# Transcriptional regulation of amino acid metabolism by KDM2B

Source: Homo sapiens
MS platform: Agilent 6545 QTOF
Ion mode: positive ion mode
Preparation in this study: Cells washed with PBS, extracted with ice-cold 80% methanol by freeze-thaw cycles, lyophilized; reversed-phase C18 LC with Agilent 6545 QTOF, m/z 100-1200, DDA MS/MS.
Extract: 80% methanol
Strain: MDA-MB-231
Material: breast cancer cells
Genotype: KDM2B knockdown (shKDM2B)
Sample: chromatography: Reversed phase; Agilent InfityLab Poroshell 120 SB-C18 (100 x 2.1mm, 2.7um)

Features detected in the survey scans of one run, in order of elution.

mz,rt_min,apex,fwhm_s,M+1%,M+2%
303.2631,13.74,3.5e5,4,-,-
288.1950,13.74,2.2e5,14,-,-
153.0907,13.74,1.4e5,6,-,-
318.2806,13.75,3.5e5,4,22,-
237.0786,13.75,1.7e5,8,-,-
427.2458,13.77,1.4e5,4,-,-
925.5829,13.79,5.1e5,4,51,16
342.1906,13.79,1.9e5,6,-,-
248.1851,13.79,1.5e5,11,-,-
231.1586,13.80,3.5e5,5,-,-
534.3435,13.80,3.3e5,4,82,-
245.1740,13.80,2.9e5,3,-,-
387.1221,13.80,1.6e5,4,29,-
286.2006,13.80,1.4e5,17,-,-
292.1536,13.80,1.4e5,4,-,-
177.0068,13.81,1.7e5,101,-,-
150.0153,13.81,1.5e5,103,-,-
317.1957,13.82,1.1e6,4,-,-
312.2158,13.82,8.2e5,6,16,-
201.1271,13.82,6.5e5,5,15,10
272.2579,13.82,6.1e5,5,-,-
340.2479,13.82,4.4e5,4,25,-
362.2530,13.82,4.3e5,6,22,-
331.2100,13.82,2.7e5,4,-,-
233.1742,13.84,3.1e5,4,-,-
250.2007,13.84,1.8e5,6,-,-
215.1824,13.84,1.3e5,4,-,-
523.9964,13.85,1.2e6,4,92,-
209.1531,13.85,3.6e5,6,13,-
197.1534,13.85,3.5e5,35,-,-
153.1270,13.85,2.8e5,7,-,-
239.1274,13.85,1.5e5,18,-,-
267.1948,13.86,3.3e5,11,-,-
249.1480,13.87,3.5e5,5,-,-
245.1937,13.87,2.1e5,15,-,-
214.2526,13.88,1.3e6,4,19,-
284.1849,13.88,5.9e5,4,-,-
193.1219,13.88,4.0e5,6,-,-
254.1747,13.90,1.4e6,5,-,-
107.0494,13.90,3.8e5,5,-,-
221.1165,13.90,2.2e5,6,-,-
443.1111,13.90,2.1e5,5,27,-
237.1479,13.90,1.4e5,4,-,-
225.0907,13.91,9.2e5,4,-,-
352.0815,13.91,3.8e5,4,21,-
537.2194,13.91,3.4e5,6,27,-
205.1220,13.91,2.7e5,6,-,-
520.1921,13.91,2.4e5,5,-,-
310.2007,13.91,1.6e5,6,-,-
309.1695,13.91,1.5e5,3,-,-
282.1692,13.92,4.8e5,4,-,-
243.1952,13.93,4.8e5,6,-,-
229.1794,13.93,3.6e5,15,-,-
287.2689,13.93,3.1e5,4,-,-
478.2074,13.94,2.7e5,5,28,-
346.1273,13.94,2.0e5,3,-,-
260.1851,13.95,5.4e5,5,12,-
201.1272,13.95,4.9e5,5,-,-
151.1479,13.95,2.2e5,4,-,-
338.1596,13.98,3.5e5,4,21,-
227.2002,13.98,2.6e5,11,-,-
161.0596,13.98,1.7e5,3,-,-
235.1325,13.99,4.5e5,3,-,-
117.1023,13.99,3.7e5,14,-,-
112.1122,13.99,1.7e5,344,-,-
289.2370,14.00,2.0e5,8,-,-
215.1637,14.00,1.9e5,7,-,-
176.0932,14.00,1.9e5,35,-,-
314.1953,14.00,1.3e5,6,-,-
285.2893,14.01,8.1e5,3,-,-
347.2693,14.01,2.4e5,4,34,-
240.1953,14.01,1.6e5,5,-,-
153.0906,14.01,1.6e5,37,-,-
277.2005,14.02,9.8e5,4,14,-
322.2582,14.02,4.5e5,4,17,-
288.2527,14.02,3.1e5,4,-,-
280.1879,14.02,2.8e5,5,-,-
267.1945,14.02,2.1e5,4,-,-
130.9874,14.02,1.5e5,15,-,-
299.1825,14.02,1.4e5,4,-,-
298.2734,14.04,2.5e5,4,-,-
318.2272,14.04,2.3e5,13,20,-
217.1220,14.04,1.7e5,7,-,-
188.1294,14.04,1.4e5,115,-,-
105.0718,14.05,8.7e5,64,-,-
94.0654,14.05,2.2e5,47,-,-
316.2474,14.05,2.0e5,6,-,-
114.0914,14.06,3.1e5,29,-,-
186.2214,14.07,5.3e5,4,-,-
104.1072,14.08,1.2e6,3,-,-
139.1114,14.09,1.7e5,89,-,-
295.1897,14.09,1.4e5,3,-,-
390.1910,14.11,1.4e6,4,26,-
94.0417,14.11,8.8e5,5,-,-
301.2844,14.11,6.2e5,4,-,-
402.1902,14.11,6.0e5,4,22,-
388.2112,14.11,5.2e5,4,29,-
346.1640,14.11,4.3e5,4,17,-
109.0650,14.11,3.6e5,3,-,-
646.2639,14.11,2.8e5,3,-,-
471.1067,14.11,2.0e5,5,-,-
358.1641,14.11,1.9e5,4,-,-
288.2888,14.12,8.5e5,4,-,-
433.3302,14.12,3.8e5,44,33,-
121.1011,14.13,1.3e5,112,-,-
245.1740,14.14,8.9e5,5,-,-
259.1895,14.14,8.3e5,4,-,-
322.2369,14.14,3.1e5,5,24,-
267.1560,14.14,3.1e5,3,-,-
357.3101,14.14,2.9e5,3,-,-
450.2701,14.14,1.8e5,8,-,-
294.2060,14.15,9.8e5,4,19,-
221.1165,14.15,7.4e5,4,16,-
129.1273,14.15,6.9e5,4,-,-
277.1790,14.15,5.6e5,4,-,-
253.1794,14.15,3.1e5,6,-,-
411.1223,14.15,1.6e5,5,-,-
205.1580,14.15,1.4e5,3,-,-
137.0957,14.15,1.4e5,61,-,-
270.3150,14.16,7.8e5,3,21,-
426.1330,14.18,1.0e6,5,28,-
346.3094,14.18,3.8e5,5,29,-
334.2216,14.18,2.5e5,7,-,-
127.0389,14.18,1.9e5,43,-,-
265.1793,14.19,8.2e5,5,20,-
191.1424,14.19,3.7e5,5,-,-
203.1424,14.19,1.7e5,6,-,-
418.2789,14.19,1.4e5,6,-,-
533.3260,14.20,5.9e5,5,35,-
209.1531,14.20,4.8e5,6,-,-
256.2629,14.20,2.6e5,5,-,-
183.1013,14.20,1.5e5,6,-,-
280.1881,14.21,2.4e5,4,-,-
169.0856,14.21,2.3e5,345,-,-
199.1688,14.22,1.1e6,3,14,-
251.1274,14.22,1.1e6,4,-,-
111.1169,14.22,6.1e5,8,-,-
217.1795,14.22,5.1e5,8,-,-
135.0801,14.22,3.6e5,280,-,-
177.0544,14.22,3.4e5,4,-,-
117.0910,14.22,3.1e5,79,-,-
288.1948,14.22,2.4e5,10,-,-
296.1854,14.22,2.2e5,5,-,-
198.1847,14.22,1.8e5,6,-,-
181.1582,14.22,1.6e5,8,-,-
331.2945,14.22,1.5e5,4,-,-
289.2476,14.22,1.4e5,13,-,-
488.3001,14.26,4.0e5,4,38,-
490.2785,14.26,3.9e5,4,27,-
502.2788,14.26,2.2e5,4,35,43
267.2680,14.26,2.0e5,17,-,-
486.2649,14.26,1.9e5,4,-,-
310.2008,14.26,1.6e5,7,-,-
181.0380,14.27,6.8e5,193,-,-
252.1717,14.27,2.7e5,4,-,-
287.1397,14.29,5.2e5,7,-,-
219.1740,14.29,1.8e5,55,-,-
304.1667,14.30,3.8e5,6,-,-
220.1459,14.30,2.2e5,4,-,-
373.2735,14.30,1.5e5,6,-,-
499.1383,14.30,1.5e5,6,36,-
246.2057,14.32,1.8e5,18,-,-
309.0916,14.34,2.0e5,5,-,-
256.2268,14.34,1.5e5,6,-,-
295.1895,14.35,1.6e5,13,-,-
285.2054,14.36,3.2e5,8,-,-
267.1947,14.36,2.1e5,3,-,-
414.2848,14.36,2.1e5,4,-,-
237.1842,14.36,1.9e5,18,-,-
181.1581,14.36,1.4e5,10,-,-
322.1641,14.39,3.2e5,4,-,-
359.2428,14.40,2.2e5,8,-,-
302.2321,14.41,2.4e5,7,-,-
321.1110,14.41,1.7e5,4,-,-
215.1825,14.41,1.4e5,22,-,-
392.2531,14.42,5.1e5,4,22,-
409.2803,14.43,4.9e5,4,22,-
338.2319,14.43,4.0e5,4,18,-
260.1851,14.43,3.7e5,8,-,-
437.3121,14.43,2.1e5,4,-,-
466.1751,14.43,1.4e5,5,-,-
236.0732,14.44,5.3e5,91,-,-
287.2212,14.44,3.3e5,6,-,-
426.3215,14.44,3.0e5,4,31,-
229.1428,14.44,2.6e5,3,-,-
330.2633,14.46,5.5e5,15,-,-
213.1846,14.46,3.1e5,43,-,-
183.1378,14.46,1.5e5,8,-,-
215.1638,14.47,2.2e5,3,-,-
111.0805,14.47,2.0e5,93,-,-
225.1957,14.49,8.5e5,27,-,-
185.1534,14.49,5.6e5,5,-,-
202.1797,14.49,2.9e5,4,-,-
167.1427,14.49,2.8e5,7,-,-
229.1791,14.49,1.7e5,6,-,-
239.1274,14.49,1.6e5,21,-,-
318.2272,14.49,1.4e5,15,-,-
254.2112,14.50,7.7e5,5,-,-
317.2789,14.50,4.3e5,4,-,-
114.0551,14.51,2.6e5,13,-,-
231.1372,14.53,1.9e5,4,-,-
506.2013,14.53,1.4e5,4,-,-
331.1173,14.54,1.9e5,3,-,-
370.2585,14.55,2.4e5,5,-,-
227.2001,14.55,2.0e5,24,-,-
407.1118,14.56,2.0e5,6,30,-
233.1532,14.56,1.9e5,8,-,-
250.1792,14.56,1.5e5,5,-,-
437.0305,14.57,3.0e5,4,33,-
350.0773,14.57,2.7e5,5,-,-
209.1897,14.57,2.0e5,3,-,-
271.2261,14.58,4.4e5,12,-,-
191.1790,14.58,2.1e5,6,-,-
302.2687,14.58,1.5e5,10,-,-
478.2645,14.60,3.8e5,6,23,-
375.3000,14.60,2.9e5,4,-,-
310.2008,14.61,1.3e6,4,17,-
282.2057,14.61,3.0e5,4,-,-
443.1114,14.61,2.9e5,5,30,-
265.1794,14.61,2.8e5,5,-,-
338.2319,14.61,1.8e5,5,-,-
259.1895,14.62,3.3e5,5,-,-
245.1740,14.62,3.0e5,5,-,-
286.2373,14.63,1.9e5,6,-,-
209.1531,14.63,1.6e5,5,-,-
261.1803,14.64,3.9e5,3,-,-
154.0495,14.64,1.9e5,5,-,-
239.2114,14.66,2.5e5,6,-,-
210.1847,14.66,2.5e5,5,-,-
109.1013,14.67,3.3e5,185,-,-
221.1530,14.67,2.0e5,9,-,-
347.3259,14.67,1.6e5,5,-,-
336.1048,14.68,3.7e5,5,25,-
114.0550,14.68,2.6e5,6,-,-
315.2519,14.68,2.2e5,16,-,-
442.2786,14.69,6.8e5,5,24,-
309.2057,14.69,5.8e5,5,-,-
256.2265,14.69,2.8e5,7,-,-
326.2318,14.69,1.6e5,5,-,-
233.1895,14.70,1.2e6,4,16,-
355.1495,14.70,5.4e5,5,16,-
220.2055,14.70,5.0e5,5,-,-
399.1217,14.70,2.9e5,5,39,-
153.0906,14.70,1.4e5,6,-,-
430.8872,14.71,8.3e5,5,-,-
447.9138,14.71,6.5e5,5,-,-
449.9119,14.71,5.7e5,4,-,-
432.8846,14.71,5.5e5,5,-,-
428.8901,14.71,4.6e5,4,-,-
445.9178,14.71,3.1e5,5,-,-
451.9075,14.71,2.4e5,4,-,-
107.0704,14.71,1.9e5,6,-,-
475.9455,14.71,1.7e5,5,-,-
372.1763,14.71,1.6e5,4,-,-
477.9422,14.71,1.5e5,3,-,-
257.2103,14.72,1.1e6,5,-,-
219.1948,14.72,6.1e5,5,-,-
236.2212,14.72,5.3e5,5,-,-
434.8809,14.72,2.4e5,5,-,-
264.2529,14.72,1.5e5,4,-,-
243.1952,14.74,9.8e5,6,-,-
311.2320,14.74,4.2e5,4,-,-
260.2215,14.74,4.1e5,11,-,-
279.2309,14.74,1.7e5,15,-,-
255.1950,14.74,1.5e5,47,-,-
606.3475,14.74,1.4e5,4,-,-
191.1790,14.75,3.0e5,6,-,-
209.1897,14.75,2.6e5,4,-,-
153.1270,14.75,2.3e5,15,-,-
404.3002,14.75,1.5e5,11,-,-
271.1324,14.78,9.8e5,4,18,-
294.2059,14.78,8.5e5,5,-,-
299.2210,14.78,3.3e5,5,-,-
289.0854,14.78,3.2e5,4,-,-
322.2367,14.78,2.0e5,4,-,-
285.2055,14.80,4.5e5,6,-,-
302.2317,14.80,2.8e5,7,-,-
262.2005,14.81,4.7e5,6,-,-
267.1946,14.81,4.2e5,8,-,-
289.2369,14.81,1.6e5,16,-,-
270.2782,14.81,1.4e5,3,-,-
211.1686,14.82,5.6e5,15,15,-
376.2688,14.82,5.0e5,9,23,-
310.2007,14.82,4.1e5,5,-,-
359.2424,14.82,2.6e5,9,-,-
306.1625,14.82,1.9e5,6,-,-
247.1897,14.82,1.4e5,3,-,-
320.2423,14.83,2.9e5,12,-,-
207.1373,14.83,1.3e5,4,-,-
352.2226,14.84,2.4e5,5,-,-
335.1962,14.85,2.6e5,4,34,-
205.1578,14.85,1.9e5,4,-,-
272.2580,14.85,1.9e5,6,-,-
142.1588,14.85,1.5e5,6,-,-
167.1063,14.85,1.4e5,30,-,-
483.1424,14.87,1.3e6,5,31,8
287.2212,14.87,5.3e5,6,-,-
276.2164,14.87,4.6e5,4,-,-
114.0914,14.87,2.4e5,11,-,-
273.2052,14.87,2.4e5,5,-,-
259.1896,14.87,2.1e5,6,-,-
262.2369,14.87,1.9e5,5,-,-
324.2166,14.87,1.7e5,5,-,-
297.2421,14.89,3.3e5,18,-,-
322.2010,14.89,1.7e5,5,-,-
114.0551,14.90,2.4e5,5,-,-
181.1582,14.90,1.6e5,27,-,-
127.0389,14.90,1.4e5,4,-,-
185.1646,14.90,1.4e5,14,-,-
302.1380,14.92,2.9e5,4,-,-
326.2318,14.92,1.4e5,5,-,-
291.1947,14.94,3.2e5,5,-,-
354.2848,14.95,3.2e5,4,-,-
272.2217,14.97,2.3e5,6,-,-
150.0153,14.97,1.4e5,83,-,-
421.1268,14.98,4.2e5,4,25,-
240.2316,14.98,2.9e5,4,-,-
203.1065,14.99,1.3e6,4,16,-
294.2060,14.99,1.3e6,4,-,-
302.3050,14.99,1.2e6,5,19,-
221.1165,14.99,1.0e6,5,14,-
322.2369,14.99,4.9e5,4,23,-
283.2740,14.99,3.6e5,4,-,-
238.1432,14.99,3.2e5,4,-,-
293.1736,15.01,4.7e5,5,-,-
372.1358,15.02,1.2e6,3,20,-
344.1040,15.02,1.0e6,5,20,-
239.2114,15.02,9.6e5,10,-,-
269.2108,15.02,4.4e5,5,-,-
400.1668,15.02,2.8e5,3,-,-
310.2009,15.02,2.6e5,4,-,-
297.2896,15.03,4.3e5,6,-,-
313.2363,15.03,4.1e5,20,22,-
358.2940,15.04,2.0e5,21,-,-
270.2423,15.06,5.1e5,4,-,-
470.2739,15.08,1.4e6,3,23,-
305.1742,15.08,6.5e5,6,17,-
404.2638,15.08,3.5e5,6,-,-
322.2006,15.08,3.1e5,7,-,-
224.0623,15.08,1.7e5,30,-,-
336.1044,15.09,2.3e5,5,-,-
234.1611,15.10,9.0e5,4,-,-
365.1400,15.10,5.8e5,4,20,-
620.3639,15.10,3.5e5,5,43,-
329.1529,15.10,1.8e5,4,-,-
301.1767,15.11,1.1e6,4,16,-
379.1199,15.11,3.5e5,4,-,-
310.2372,15.11,2.6e5,5,-,-
304.2475,15.11,2.3e5,15,-,-
363.1467,15.11,2.1e5,4,-,-
366.2624,15.11,1.8e5,4,-,-
114.0915,15.12,2.6e5,13,-,-
485.1232,15.12,2.6e5,6,26,-
251.2000,15.13,1.4e5,44,-,-
281.2466,15.13,1.4e5,29,-,-
318.2998,15.14,7.4e5,5,-,-
345.2268,15.14,4.5e5,5,-,-
343.1535,15.14,4.3e5,5,21,-
360.1795,15.14,3.7e5,3,-,-
388.2112,15.14,1.9e5,3,-,-
483.1426,15.14,1.7e5,6,38,-
113.0597,15.14,1.6e5,289,-,-
362.2533,15.16,5.3e5,6,17,-
127.0726,15.16,2.0e5,26,-,-
285.2420,15.16,1.6e5,5,-,-
221.1531,15.16,1.5e5,4,-,-
153.0906,15.16,1.5e5,27,-,-
227.2002,15.17,4.3e5,23,-,-
286.2374,15.17,2.8e5,6,-,-
262.2367,15.17,1.6e5,3,-,-
139.1115,15.17,1.6e5,33,-,-
315.0925,15.18,3.1e5,43,-,-
114.0551,15.18,2.6e5,17,-,-
334.1153,15.18,1.9e5,38,-,-
332.1185,15.19,1.3e6,40,-,-
449.0986,15.19,5.3e5,4,25,-
472.1753,15.19,4.5e5,4,26,-
527.0420,15.19,3.8e5,5,34,-
853.2254,15.19,2.9e5,3,-,-
288.1948,15.19,2.7e5,64,-,-
298.0809,15.19,2.3e5,55,-,-
513.0619,15.20,1.5e5,4,-,-
517.3304,15.21,1.5e5,5,53,-
223.0632,15.23,9.7e5,43,-,-
262.2006,15.23,1.9e5,6,-,-
316.2840,15.23,1.5e5,8,-,-
162.9887,15.24,7.0e5,90,-,-
225.1846,15.24,4.4e5,8,-,-
374.3415,15.24,3.4e5,5,-,-
360.1504,15.24,2.5e5,8,-,-
295.2259,15.25,3.6e5,22,-,-
274.2733,15.25,2.8e5,13,-,-
352.2950,15.27,1.2e6,4,18,-
297.2897,15.27,8.6e5,6,-,-
366.2742,15.27,6.9e5,4,16,-
317.2683,15.27,2.4e5,15,-,-
272.2584,15.27,1.9e5,7,-,-
301.1878,15.28,1.3e6,4,-,-
163.1114,15.28,6.5e5,4,12,-
379.1305,15.28,6.1e5,4,24,-
